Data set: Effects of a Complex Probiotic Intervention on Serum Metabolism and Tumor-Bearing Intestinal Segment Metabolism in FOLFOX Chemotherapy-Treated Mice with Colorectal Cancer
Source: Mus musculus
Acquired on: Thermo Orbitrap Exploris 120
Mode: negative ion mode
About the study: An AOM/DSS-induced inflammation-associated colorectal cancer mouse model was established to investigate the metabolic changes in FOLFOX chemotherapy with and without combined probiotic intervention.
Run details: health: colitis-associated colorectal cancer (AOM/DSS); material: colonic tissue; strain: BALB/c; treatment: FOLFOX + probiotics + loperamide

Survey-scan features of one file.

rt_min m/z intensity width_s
1.65 98.020 5.6e5 22
1.65 240.035 4.9e5 20
1.65 144.030 4.2e5 37
1.65 815.626 2.9e5 6
1.65 334.072 2.1e5 5
1.65 163.061 2.1e5 5
1.65 138.016 1.6e5 13
1.65 817.642 1.4e5 7
1.66 293.065 4.1e5 5
1.66 588.359 3.7e5 3
1.66 148.040 3.4e5 31
1.66 295.061 3.3e5 14
1.66 561.340 2.8e5 4
1.66 525.364 2.8e5 4
1.66 143.991 2.8e5 25
1.66 257.088 2.6e5 4
1.66 227.201 2.0e5 29
1.66 88.012 1.6e5 28
1.66 213.087 1.4e5 8
1.67 84.620 5.6e5 3
1.67 121.029 4.9e5 35
1.67 248.012 3.9e5 4
1.67 228.027 2.3e5 13
1.67 320.083 2.2e5 4
1.67 97.040 2.2e5 31
1.67 811.467 2.0e5 5
1.67 291.005 1.5e5 3
1.67 263.986 1.5e5 3
1.68 787.595 1.3e6 6
1.68 155.001 1.3e6 29
1.68 382.080 9.7e5 5
1.68 792.584 8.1e5 7
1.68 253.049 5.5e5 5
1.68 453.153 5.4e5 5
1.68 790.570 5.4e5 7
1.68 98.029 5.4e5 15
1.68 364.069 4.2e5 5
1.68 381.096 4.0e5 5
1.68 849.531 3.9e5 7
1.68 275.031 3.7e5 5
1.68 390.194 3.5e5 6
1.68 838.486 3.4e5 7
1.68 865.505 3.2e5 7
1.68 148.043 3.1e5 5
1.68 226.030 2.6e5 4
1.68 381.114 2.2e5 3
1.68 272.056 2.1e5 4
1.68 828.619 1.9e5 6
1.68 819.493 1.5e5 4
1.69 115.040 1.2e6 6
1.69 892.619 5.0e5 4
1.69 822.511 4.3e5 7
1.69 142.050 3.4e5 5
1.69 795.494 2.5e5 7
1.69 327.134 2.1e5 4
1.69 837.595 1.8e5 5
1.69 891.570 1.8e5 5
1.69 929.565 1.5e5 5
1.70 763.554 1.6e6 7
1.70 735.519 7.7e5 7
1.70 805.599 5.9e5 7
1.70 786.574 4.6e5 7
1.70 235.973 3.4e5 21
1.70 819.539 3.2e5 7
1.70 81.949 3.2e5 6
1.70 775.594 2.5e5 6
1.70 404.185 1.8e5 6
1.70 518.360 1.7e5 5
1.70 813.466 1.6e5 5
1.70 236.991 1.6e5 21
1.70 751.545 1.6e5 7
1.71 84.620 1.1e6 4
1.71 803.589 1.1e6 5
1.71 843.583 7.0e5 5
1.71 875.574 3.7e5 6
1.71 84.951 3.2e5 7
1.71 214.108 3.0e5 23
1.71 98.030 2.7e5 15
1.71 866.510 1.9e5 6
1.71 218.005 1.7e5 21
1.71 903.591 1.6e5 7
1.71 224.032 1.4e5 9
1.72 361.124 1.1e6 11
1.72 762.540 8.0e5 7
1.72 747.563 8.0e5 5
1.72 327.092 5.9e5 10
1.72 84.732 4.5e5 5
1.72 859.556 4.2e5 7
1.72 687.546 4.1e5 5
1.72 110.975 4.1e5 3
1.72 813.540 2.8e5 3
1.72 347.108 2.8e5 14
1.72 846.559 2.7e5 5
1.72 835.511 2.3e5 6
1.72 208.047 2.2e5 4
1.72 172.957 1.8e5 15
1.72 179.037 1.7e5 30
1.72 798.576 1.6e5 5
1.72 307.094 1.5e5 3
1.72 101.021 1.4e5 5
